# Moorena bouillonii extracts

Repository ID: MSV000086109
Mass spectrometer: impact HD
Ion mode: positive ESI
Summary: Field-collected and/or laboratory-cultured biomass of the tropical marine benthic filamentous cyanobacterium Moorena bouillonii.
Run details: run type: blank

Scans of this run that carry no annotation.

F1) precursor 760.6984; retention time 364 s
149.021 5
167.035 4
221.072 2
225.024 3
239.079 7
281.039 4
282.036 2
299.051 16
300.048 4
301.048 4
344.970 2
355.063 6
359.020 6
360.026 4
361.016 3
363.281 2
415.030 7
416.036 3
420.209 5
421.206 2
422.205 2
429.083 4
430.083 3
431.077 2
456.192 2
483.389 2
503.102 4
639.681 2
641.620 14
642.626 6
643.628 2
756.759 2
757.696 4
757.749 4
758.694 13
760.699 100

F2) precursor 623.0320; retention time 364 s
269.924 5
289.931 7
290.916 4
291.926 5
329.949 4
331.944 12
333.941 4
349.957 4
351.951 9
353.948 4
373.957 5
393.964 24
413.972 14
415.966 15
455.983 21
457.980 6
475.990 24
477.986 37
540.004 96
541.007 12
558.015 31
623.031 100

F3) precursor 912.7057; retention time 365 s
224.147 1
262.128 6
263.130 1
366.181 1
376.202 2
377.208 1
474.293 1
479.270 1
489.297 1
503.305 2
504.312 1
531.238 1
558.449 1
559.234 1
577.278 1
587.233 1
591.261 3
592.266 1
605.234 1
616.393 5
617.396 2
619.257 1
621.273 1
636.305 1
637.273 2
638.300 1
672.521 2
673.513 1
757.578 1
799.620 2
800.618 1
869.560 1
912.706 100

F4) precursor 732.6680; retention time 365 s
105.040 4
151.050 2
569.528 2
571.550 1
613.589 11
614.595 7
615.591 1
642.630 2
728.691 1
728.736 2
729.636 3
729.720 4
730.649 15
730.716 10
732.668 100

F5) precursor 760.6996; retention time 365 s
73.013 3
149.021 3
167.034 7
221.068 3
225.026 3
239.077 7
281.039 4
299.049 16
300.049 7
301.050 4
341.002 6
355.060 9
356.058 3
359.020 12
360.017 3
363.281 4
415.031 6
416.034 2
420.205 8
422.205 3
429.084 4
430.084 4
432.076 2
456.183 3
483.390 4
504.106 3
584.270 3
614.274 2
615.286 2
641.624 19
642.628 5
757.687 4
757.726 5
758.570 2
758.686 15
760.700 100

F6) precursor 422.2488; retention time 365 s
100.083 11
105.040 5
114.100 100
115.105 8
184.867 12
422.252 22

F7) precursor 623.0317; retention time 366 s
269.924 4
287.934 4
289.932 7
331.944 12
351.951 9
353.947 5
373.957 4
393.964 21
395.960 4
413.972 14
415.966 13
455.983 18
457.979 6
475.990 21
477.985 35
540.004 88
541.006 9
558.015 28
623.032 100

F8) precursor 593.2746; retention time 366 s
105.040 3
167.073 3
203.162 3
210.132 68
211.136 6
224.148 43
225.151 5
269.060 2
421.230 4
449.262 4
452.232 3
475.242 4
487.208 3
492.211 5
503.241 83
504.244 31
505.217 4
505.247 5
521.284 5
522.293 4
547.274 4
549.282 44
550.291 14
551.285 3
565.276 7
566.286 6
567.291 3
590.499 3
590.565 25
591.421 3
591.563 11
593.275 100

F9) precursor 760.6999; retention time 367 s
119.058 2
149.022 3
165.108 2
167.032 2
184.869 2
221.066 2
225.027 4
239.080 4
281.038 3
282.043 2
299.051 10
301.044 2
341.013 2
355.063 4
359.020 7
361.019 2
363.284 2
415.034 5
417.034 4
420.206 8
422.209 2
429.083 4
431.084 3
456.185 6
458.189 5
460.177 2
504.107 2
614.293 2
641.623 16
642.622 6
757.652 4
757.734 4
758.575 2
758.627 2
758.701 14
760.697 100

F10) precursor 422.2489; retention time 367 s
84.050 6
100.082 8
105.041 11
114.101 100
193.061 5
422.245 16

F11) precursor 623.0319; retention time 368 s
269.924 4
287.936 4
289.932 5
291.927 4
329.948 4
331.944 12
333.940 4
351.951 8
353.946 5
373.957 5
393.964 23
395.959 4
413.971 13
415.967 12
455.983 22
457.978 6
475.990 22
477.986 35
478.987 4
540.004 95
541.006 10
558.015 31
623.032 100

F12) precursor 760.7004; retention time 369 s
149.022 4
167.033 4
221.068 5
223.068 2
225.028 2
239.080 5
281.038 3
299.051 18
300.053 3
301.050 2
341.011 3
355.061 4
359.017 8
363.283 3
415.028 4
416.033 2
417.029 2
420.206 4
429.084 4
456.179 3
458.184 2
459.202 2
503.103 4
504.101 2
584.262 2
620.291 3
627.609 3
639.607 2
641.624 12
642.622 5
757.540 3
757.603 3
757.675 6
757.735 4
758.697 13
760.700 100

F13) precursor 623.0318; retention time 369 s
269.923 5
289.932 5
290.915 4
291.927 4
331.945 10
351.952 8
373.957 4
393.963 19
413.972 12
415.967 14
455.983 16
457.978 5
475.991 19
477.986 33
540.004 88
541.007 9
558.015 28
623.032 100

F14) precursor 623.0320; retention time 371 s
269.923 4
287.935 3
289.931 5
290.916 4
291.927 4
331.944 11
349.955 4
351.951 8
353.948 4
373.956 4
393.963 20
395.961 4
413.971 12
415.967 12
455.983 18
457.980 6
475.989 19
477.986 33
540.004 88
541.006 9
558.015 29
623.032 100

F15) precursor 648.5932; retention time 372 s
83.053 5
95.057 3
111.088 7
128.083 4
142.097 5
149.107 2
156.115 6
163.125 2
167.120 2
184.150 3
198.166 11
212.183 8
213.190 2
219.195 5
226.200 9
237.203 4
268.250 100
269.253 18
270.259 4
310.300 2
546.564 16
547.559 7
559.271 4
573.284 2
593.327 2
645.618 6
646.529 3
646.622 14

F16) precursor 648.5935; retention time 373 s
97.069 4
105.040 3
111.089 5
125.105 5
128.082 4
142.097 3
149.109 3
156.115 2
163.126 3
170.133 3
181.137 2
184.148 3
198.164 6
212.184 6
213.187 4
226.202 8
237.205 4
268.251 100
269.254 16
546.558 17
547.561 5
559.269 4
560.271 3
645.498 4
645.586 3
645.623 4
646.554 3
646.624 12
648.592 2

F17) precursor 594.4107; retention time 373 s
95.057 4
100.082 4
111.052 3
210.131 100
211.133 11
224.148 68
225.149 14
240.146 3
336.211 5
420.228 4
421.227 4
503.240 58
504.240 12
521.290 5
549.287 21
550.289 10
565.280 7
591.425 5
591.569 9
592.570 8
594.407 4

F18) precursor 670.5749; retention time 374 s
116.023 2
149.021 3
283.251 100
284.253 19
285.259 2
311.284 94
312.288 24
359.017 8
361.020 2
374.258 36
375.263 6
585.561 4
586.558 3
650.549 7
651.552 3
667.599 5
668.561 18
668.619 41
668.711 3
670.575 86

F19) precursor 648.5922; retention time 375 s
97.072 5
105.042 3
111.089 5
142.098 4
149.109 2
156.116 3
163.128 2
170.134 5
184.150 8
198.168 13
212.184 10
219.189 3
226.201 5
237.211 3
268.250 100
269.253 20
546.560 13
547.560 10
559.266 3
645.623 5
646.625 6

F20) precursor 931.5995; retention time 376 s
224.149 4
503.243 13
504.244 5
520.247 3
521.249 10
522.255 3
547.234 3
565.243 32
566.250 13
566.285 11
567.263 2
567.285 3
591.261 5
593.276 48
594.280 17
595.278 6
606.246 9
607.257 28
608.257 14
609.268 3
633.276 4
635.287 3
651.283 6
652.288 6
653.296 79
654.300 35
655.301 9
799.552 10
800.559 7
843.543 5
872.584 2
885.555 36
886.561 24
887.561 8
929.584 4
931.598 100

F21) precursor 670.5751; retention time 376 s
105.040 2
283.251 100
284.255 20
285.254 3
297.268 2
311.284 94
312.286 23
356.064 3
359.019 3
360.016 2
374.259 34
375.262 8
585.550 3
650.554 6
651.553 4
667.533 2
667.595 4
667.645 3
668.559 13
668.619 40
670.575 76

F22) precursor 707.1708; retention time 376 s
83.053 3
95.054 5
105.041 3
166.932 2
169.029 3
223.047 9
225.029 6
281.039 3
284.994 4
287.000 6
299.052 6
300.049 3
301.053 7
310.338 3
311.283 8
341.008 3
355.061 13
356.064 11
357.058 13
358.055 3
359.026 7
361.021 4
371.092 4
426.268 3
431.078 4
583.547 2
585.566 19
586.563 6
587.563 3
703.652 8
703.695 9
704.568 4
704.633 81
705.500 7
705.640 38
707.170 100

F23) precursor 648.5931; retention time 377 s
83.054 3
97.072 5
105.042 3
109.072 2
111.090 3
125.108 3
128.081 3
142.102 3
156.115 3
157.118 3
163.126 3
170.133 2
181.136 3
184.151 7
185.152 2
198.167 10
212.184 12
219.193 5
226.199 4
227.204 3
237.204 3
266.234 2
268.249 100
269.253 23
270.256 3
546.557 13
547.563 6
559.275 2
633.323 3
645.488 3
645.611 3
646.632 10

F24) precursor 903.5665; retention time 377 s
355.062 15
359.021 11
429.078 8
503.243 11
536.245 12
537.246 30
538.254 29
545.216 17
547.237 8
565.243 18
566.246 10
567.224 8
573.213 14
574.212 7
581.278 25
582.281 11
589.244 13
605.240 100
606.241 46
607.253 65
608.256 34
609.270 9
623.246 49
624.257 39
625.265 95
626.267 31
627.250 14
885.558 14
886.559 31
887.562 25
888.559 9
899.689 10
900.697 9
901.548 20
901.585 21
903.570 92

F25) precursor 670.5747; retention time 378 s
167.033 2
173.037 2
191.053 2
239.078 3
283.250 100
284.255 20
297.266 3
311.284 98
312.287 20
355.066 2
359.019 3
360.020 3
374.259 42
375.261 8
376.262 2
585.557 5
586.566 2
650.553 8
667.603 5
667.693 2
668.559 17
668.618 39
668.702 4
670.575 85

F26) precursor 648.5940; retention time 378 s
97.071 2
109.073 2
111.090 4
123.093 2
125.106 3
128.083 4
142.100 3
149.107 2
156.117 4
163.124 2
170.135 2
184.150 7
184.869 3
198.168 10
212.181 9
213.192 2
219.196 4
226.202 6
237.207 3
265.086 2
268.250 100
269.252 19
352.295 3
546.560 17
547.559 5
559.269 3
633.305 2
645.512 2
645.608 3
646.628 10

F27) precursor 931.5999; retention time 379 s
224.148 5
503.242 14
504.246 7
520.245 4
521.250 13
522.256 4
565.245 37
566.249 14
566.289 13
567.285 5
579.258 3
591.259 4
593.275 46
594.279 20
595.284 5
606.245 9
607.253 33
608.259 12
609.267 4
633.270 7
634.279 3
635.285 4
651.283 9
652.288 6
653.297 83
654.301 32
655.301 10
799.561 11
800.556 9
843.537 5
844.546 3
885.556 47
886.559 29
887.561 8
929.579 4
931.599 100

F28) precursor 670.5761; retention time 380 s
109.073 2
120.015 3
283.251 94
284.255 20
285.000 2
290.234 4
297.268 3
310.270 3
311.283 92
312.289 23
313.290 4
359.018 3
374.260 48
375.268 11
380.250 2
585.558 3
586.562 3
650.557 7
651.548 5
653.257 3
667.494 2
667.539 4
667.600 5
667.696 2
668.561 21
668.617 41
668.701 6
670.576 100

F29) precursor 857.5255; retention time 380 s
105.040 2
137.110 2
149.073 2
159.096 2
503.240 59
504.244 20
505.241 5
517.223 5
519.230 2
563.230 11
564.230 4
565.241 8
566.247 4
579.223 6
580.219 3
854.674 4
854.751 2
855.682 3
855.745 3
857.526 100

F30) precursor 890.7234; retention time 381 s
156.117 3
199.079 3
210.131 37
211.134 4
224.148 100
225.152 14
240.143 3
312.171 5
326.186 16
385.264 2
591.259 5
592.263 2
594.409 6
595.413 3
609.269 8
610.273 5
887.570 6
888.572 3

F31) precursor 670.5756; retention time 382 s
116.026 2
120.015 3
123.019 2
173.039 3
191.052 3
283.251 96
284.254 23
285.259 4
311.284 91
312.287 18
313.290 4
360.021 2
374.260 47
375.263 11
376.268 3
430.314 3
431.317 2
585.553 5
586.568 2
593.232 2
650.552 5
651.551 2
667.594 4
668.562 15
668.619 43
668.700 4
670.574 100

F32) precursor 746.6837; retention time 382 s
105.041 1
121.074 1
122.072 1
123.016 1
133.075 1
156.115 1
161.072 1
273.172 1
299.060 1
406.340 1
420.202 6
421.207 4
422.206 5
423.204 2
424.199 1
450.291 1
456.183 3
457.190 3
458.181 5
459.186 3
460.171 1
578.409 1
625.595 1
627.607 13
628.611 7
656.644 1
664.044 1
704.639 1
742.754 1
743.588 1
743.651 4
743.724 6
744.558 2
744.670 18
744.736 11
746.684 100

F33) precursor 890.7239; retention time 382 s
156.116 3
199.077 4
210.131 34
211.134 4
224.148 100
225.151 16
240.144 3
312.170 7
326.185 16
591.259 3
592.263 2
594.410 5
608.263 2
609.268 6
610.273 5
887.570 5
888.577 4

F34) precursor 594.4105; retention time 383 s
105.041 4
144.057 3
151.090 3
181.092 4
194.135 3
210.131 91
211.136 11
224.148 100
225.153 12
240.154 5
312.240 3
385.263 3
503.239 14
504.249 6
549.285 9
550.281 4
590.565 4
591.424 4
591.570 13
592.541 4
592.574 7

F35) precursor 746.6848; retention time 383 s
105.041 2
135.054 1
420.205 11
421.216 3
422.205 7
423.206 2
456.185 3
457.188 2
458.178 6
459.191 2
460.172 1
585.559 1
623.572 2
625.586 2
627.608 13
628.610 8
629.613 4
656.638 2
663.546 2
664.043 1
742.720 2
743.593 2
743.659 3
743.734 4
744.465 1
744.669 19
744.735 10
746.684 100

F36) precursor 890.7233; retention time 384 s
156.116 2
199.079 3
210.132 34
211.135 5
224.148 100
225.151 16
298.190 2
312.168 4
326.186 14
327.190 3
385.261 2
531.236 2
591.260 4
594.411 5
595.413 2
608.262 2
609.271 9
610.275 3
611.280 3
887.565 4
888.575 4

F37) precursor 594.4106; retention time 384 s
105.042 5
123.054 3
137.107 5
152.047 5
168.079 5
210.132 93
211.134 21
224.148 100
225.153 19
253.082 4
284.799 3
351.170 5
503.242 25
504.248 7
549.281 7
550.285 6
591.346 4
591.425 3
591.565 22
592.576 6
594.417 4

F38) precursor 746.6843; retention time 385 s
105.039 1
122.070 1
133.075 1
144.057 1
195.079 1
338.160 1
407.348 1
420.209 7
421.214 2
422.209 5
423.208 2
456.182 2
457.189 2
458.182 7
460.173 2
585.563 1
625.592 1
626.597 2
627.609 13
628.606 6
663.538 1
682.636 1
691.561 1
743.568 2
743.648 2
743.732 5
744.445 1
744.669 16
744.737 9
746.684 100

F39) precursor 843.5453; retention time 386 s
503.242 51
504.245 16
505.242 4
521.253 10
522.252 4
564.242 2
565.244 100
566.246 34
567.243 7
843.544 10

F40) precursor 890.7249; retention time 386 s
156.116 3
199.078 2
210.131 38
211.134 5
224.148 100
225.150 16
240.146 3
312.169 6
326.185 13
327.192 3
591.258 4
594.412 6
608.265 3
609.271 6
610.273 4
887.572 5
888.573 3
